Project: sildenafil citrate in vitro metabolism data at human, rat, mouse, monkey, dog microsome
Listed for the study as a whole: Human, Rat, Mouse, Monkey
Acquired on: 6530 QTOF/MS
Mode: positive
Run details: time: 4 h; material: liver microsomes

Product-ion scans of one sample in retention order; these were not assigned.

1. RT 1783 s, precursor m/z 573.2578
	101.048 17
	123.042 22
	167.026 16
	179.034 50
	235.122 11
	241.167 17
	253.107 11
	271.118 69
	288.993 19
	325.129 26
	326.162 11
	343.140 364
	344.148 59
	345.147 48
	357.849 11
	376.081 15
	401.817 27
	430.031 23
	485.201 19
	501.231 180
	502.226 40
	573.256 1000

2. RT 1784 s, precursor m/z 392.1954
	100.045 853
	111.044 306
	113.059 207
	133.100 1000
	136.911 251
	141.076 538
	147.115 487
	157.902 342
	191.131 245
	209.117 278
	210.080 835
	215.846 520
	217.870 174
	220.918 165
	238.867 235
	244.897 662
	248.895 393
	256.042 231
	258.882 246
	282.887 204
	290.938 403
	315.815 166

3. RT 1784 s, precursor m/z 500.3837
	115.085 619
	117.093 541
	129.040 491
	161.899 80
	181.086 297
	182.993 1000
	183.081 208
	196.824 138
	211.853 109
	231.128 619
	232.905 494
	253.983 529
	255.155 580
	261.007 88
	261.041 92
	289.878 875
	307.736 89
	311.160 102
	344.840 455
	387.912 103
	402.324 700
	424.202 183

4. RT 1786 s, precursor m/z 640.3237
	100.048 1000
	100.106 130
	103.938 105
	115.079 99
	136.059 353
	143.067 218
	151.079 399
	162.073 168
	247.128 152
	264.099 213
	348.716 134
	364.095 125
	369.148 316
	390.882 171
	396.918 117
	413.734 116
	414.868 94
	458.791 105
	480.795 135
	573.276 319
	589.259 158
	620.348 156

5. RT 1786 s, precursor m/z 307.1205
	115.054 156
	116.056 87
	118.043 120
	119.047 120
	128.943 187
	133.067 260
	135.941 151
	145.061 145
	146.036 132
	161.058 285
	162.068 155
	173.931 115
	173.993 102
	174.031 263
	189.057 646
	190.058 130
	202.024 560
	204.021 113
	215.103 139
	217.050 1000
	218.054 142
	229.052 175

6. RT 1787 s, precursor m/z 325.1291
	105.033 626
	113.059 117
	122.966 103
	126.939 125
	127.879 177
	128.869 397
	132.961 356
	138.960 140
	139.926 126
	171.867 362
	172.859 439
	175.901 150
	182.925 450
	184.070 155
	189.052 113
	197.096 154
	202.924 1000
	212.033 145
	220.918 470
	236.921 200
	244.876 138
	303.125 100

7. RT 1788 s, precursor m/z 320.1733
	100.046 1000
	110.967 57
	112.028 91
	112.967 67
	118.915 119
	119.083 138
	121.949 235
	125.070 88
	129.038 57
	139.911 197
	140.950 41
	149.064 102
	172.908 169
	197.947 101
	201.013 168
	202.908 96
	226.060 336
	231.027 202
	231.203 62
	237.156 61
	258.829 234
	273.101 93

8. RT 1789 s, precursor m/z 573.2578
	102.040 28
	137.076 13
	163.110 26
	242.933 12
	253.096 10
	271.120 61
	341.127 13
	343.139 278
	344.139 67
	345.142 39
	376.848 14
	411.860 27
	413.168 21
	423.487 13
	460.216 10
	471.177 10
	475.208 11
	486.224 28
	501.234 181
	502.245 64
	503.237 53
	573.255 1000

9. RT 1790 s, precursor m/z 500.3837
	115.072 1000
	117.091 380
	118.093 181
	149.850 78
	171.863 68
	187.109 104
	190.083 80
	222.124 69
	226.875 75
	238.107 476
	238.159 150
	264.971 107
	280.879 253
	327.060 95
	333.008 75
	333.280 103
	336.874 289
	362.809 79
	367.138 223
	380.788 432
	411.397 85
	433.707 94

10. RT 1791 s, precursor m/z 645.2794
	123.073 93
	137.056 36
	171.067 25
	205.085 81
	217.112 41
	284.106 31
	325.135 170
	343.141 203
	392.963 97
	411.995 48
	415.154 72
	417.372 50
	466.762 24
	490.872 29
	491.193 24
	501.244 110
	573.254 569
	573.665 49
	574.256 323
	575.254 62
	583.260 32
	645.276 1000

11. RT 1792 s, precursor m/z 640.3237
	100.048 649
	100.943 27
	136.062 1000
	137.121 56
	153.974 128
	255.105 45
	275.985 51
	276.061 29
	277.085 53
	320.087 31
	325.235 27
	339.203 24
	341.173 27
	402.965 28
	468.841 29
	473.459 23
	483.028 38
	498.171 54
	520.292 27
	563.359 87
	574.280 47
	627.317 31

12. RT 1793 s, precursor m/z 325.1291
	125.067 302
	126.872 156
	127.876 194
	131.083 142
	134.955 112
	142.082 124
	159.074 253
	163.001 71
	178.951 287
	184.897 102
	187.963 83
	188.932 223
	200.918 171
	202.910 1000
	203.842 59
	206.947 112
	220.933 459
	228.060 47
	236.168 321
	262.882 251
	273.925 62
	286.797 79

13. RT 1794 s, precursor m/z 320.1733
	100.048 1000
	108.074 189
	108.969 154
	118.995 351
	121.039 314
	128.945 347
	130.002 243
	130.973 385
	133.106 726
	140.958 912
	142.990 631
	148.114 317
	155.895 385
	156.952 207
	160.962 225
	168.073 204
	176.907 467
	176.963 279
	202.906 130
	204.952 172
	212.984 563
	238.807 173

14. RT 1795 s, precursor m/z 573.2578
	100.048 64
	203.078 37
	205.117 42
	245.819 21
	253.140 36
	266.945 37
	271.109 37
	277.135 17
	325.253 16
	343.138 261
	344.131 46
	345.171 16
	400.997 24
	437.862 17
	463.822 28
	485.201 48
	486.199 16
	501.233 121
	502.237 98
	503.254 16
	568.666 16
	573.256 1000

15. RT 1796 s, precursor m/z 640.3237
	100.047 1000
	123.018 276
	136.063 392
	138.028 252
	139.075 406
	143.073 432
	155.070 382
	185.124 709
	196.073 194
	199.181 293
	226.131 172
	231.142 217
	251.092 482
	261.964 612
	295.158 334
	313.163 202
	327.107 198
	381.219 531
	386.203 362
	396.754 161
	476.089 341
	553.837 294

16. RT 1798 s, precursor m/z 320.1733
	100.048 1000
	100.115 35
	113.063 241
	115.051 76
	117.994 50
	124.041 78
	125.114 183
	126.935 101
	137.059 165
	139.068 95
	153.068 52
	154.955 179
	155.052 37
	155.905 39
	155.928 36
	156.953 46
	160.996 394
	167.963 65
	191.780 51
	196.961 168
	202.918 84
	225.087 145

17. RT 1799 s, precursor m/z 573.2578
	143.110 23
	161.077 34
	169.125 10
	210.094 18
	237.112 14
	239.108 12
	243.046 11
	253.095 18
	253.137 17
	255.076 15
	271.106 30
	290.081 19
	343.136 298
	344.143 34
	445.176 16
	485.210 14
	501.239 110
	502.237 33
	503.240 36
	529.234 12
	561.912 16
	573.256 1000

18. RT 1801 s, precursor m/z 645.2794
	166.071 82
	174.066 53
	198.092 136
	211.082 114
	253.104 75
	271.117 88
	294.187 33
	309.177 66
	325.128 380
	326.129 92
	339.132 43
	343.131 202
	344.133 88
	391.211 69
	422.292 115
	485.200 39
	501.223 131
	526.337 98
	573.263 675
	573.737 33
	603.289 68
	645.281 1000

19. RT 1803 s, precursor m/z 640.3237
	100.049 1000
	100.945 74
	101.128 136
	127.073 103
	143.071 118
	159.117 155
	169.033 78
	174.964 110
	225.752 83
	247.102 78
	266.004 66
	315.047 210
	326.072 245
	347.140 66
	356.921 216
	396.902 180
	410.025 131
	422.026 81
	484.292 162
	569.299 73
	570.233 111
	574.278 196

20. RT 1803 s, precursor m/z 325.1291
	118.918 99
	121.098 165
	124.125 89
	133.105 84
	138.967 274
	144.926 123
	145.107 89
	146.930 127
	146.957 66
	149.064 230
	156.897 77
	180.941 133
	184.890 170
	189.916 131
	192.049 290
	199.869 129
	201.093 66
	202.907 1000
	220.917 182
	221.865 82
	244.880 146
	262.876 360

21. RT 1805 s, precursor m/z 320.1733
	100.046 1000
	101.046 210
	109.972 135
	115.956 133
	116.923 329
	131.955 212
	132.919 189
	133.040 263
	140.905 201
	144.946 198
	146.936 116
	148.969 257
	149.086 281
	156.963 254
	159.899 189
	165.112 155
	184.913 623
	202.916 146
	205.053 122
	221.093 128
	227.874 172
	242.889 141

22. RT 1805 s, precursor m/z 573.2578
	179.045 22
	201.056 23
	251.080 13
	253.120 37
	272.103 15
	273.082 19
	300.198 12
	326.115 14
	343.139 311
	344.056 20
	344.139 72
	391.805 19
	402.765 16
	413.182 27
	450.845 12
	485.197 27
	486.203 17
	501.237 103
	502.237 57
	504.244 43
	505.573 16
	573.259 1000

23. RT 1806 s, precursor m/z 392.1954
	100.048 1000
	130.959 219
	133.092 409
	144.912 237
	153.146 305
	156.887 261
	161.177 167
	166.909 181
	172.863 177
	174.876 262
	182.933 185
	183.889 105
	183.944 228
	192.852 313
	200.898 167
	200.949 251
	216.918 282
	222.875 534
	227.927 223
	238.943 101
	254.068 102
	309.783 635

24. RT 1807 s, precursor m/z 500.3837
	124.053 261
	143.113 513
	177.098 241
	196.979 829
	198.080 632
	211.940 1000
	218.993 233
	231.146 211
	245.061 351
	249.125 183
	260.900 495
	269.101 460
	271.108 624
	275.120 531
	291.872 183
	298.906 384
	319.904 521
	361.248 196
	381.781 365
	383.248 276
	396.338 172
	483.264 182

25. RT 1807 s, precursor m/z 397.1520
	112.964 303
	123.076 170
	135.117 320
	143.090 403
	145.001 169
	156.887 102
	162.883 155
	176.973 321
	191.852 463
	197.075 243
	201.028 197
	201.056 139
	205.091 256
	207.866 1000
	219.929 243
	231.838 739
	259.918 710
	262.886 439
	273.876 139
	276.916 87
	350.193 459
	394.711 85

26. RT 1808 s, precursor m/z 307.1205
	115.927 180
	118.043 478
	128.962 87
	130.962 84
	133.068 99
	134.003 209
	134.067 75
	146.037 245
	147.040 265
	149.019 98
	160.052 159
	161.062 435
	162.967 68
	174.030 226
	186.916 160
	189.057 382
	199.039 73
	202.030 662
	204.963 149
	217.049 1000
	218.046 193
	229.053 184

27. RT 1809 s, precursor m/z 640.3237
	100.050 1000
	100.095 83
	101.051 104
	117.053 158
	119.085 166
	136.060 224
	137.059 52
	143.066 41
	157.101 72
	195.095 46
	225.978 49
	281.039 34
	288.160 64
	312.057 73
	314.109 127
	322.116 90
	338.948 36
	361.106 52
	400.863 103
	476.073 90
	526.148 44
	612.313 41

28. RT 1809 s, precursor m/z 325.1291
	137.044 92
	138.964 141
	146.996 89
	154.993 72
	155.081 191
	155.872 213
	160.959 155
	161.986 92
	169.874 84
	170.865 127
	171.863 155
	186.910 321
	202.910 1000
	203.089 64
	204.907 110
	220.916 171
	222.922 93
	258.992 84
	262.889 89
	265.101 67
	278.813 263
	313.163 80

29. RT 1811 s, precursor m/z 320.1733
	100.048 1000
	101.049 518
	102.898 245
	103.005 188
	111.082 210
	111.905 463
	116.970 572
	132.044 235
	135.059 355
	135.869 558
	139.911 457
	140.960 440
	146.033 281
	146.931 420
	148.968 183
	171.005 420
	201.054 356
	202.026 188
	215.026 221
	230.065 178
	243.068 262
	254.834 360

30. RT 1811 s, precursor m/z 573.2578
	101.052 20
	150.025 30
	159.115 24
	181.057 23
	239.105 14
	251.117 10
	263.094 13
	271.116 99
	313.042 13
	330.861 15
	343.139 363
	344.142 56
	346.145 24
	352.181 35
	385.163 16
	485.206 33
	486.202 20
	501.234 151
	502.253 18
	503.244 14
	517.223 21
	573.258 1000
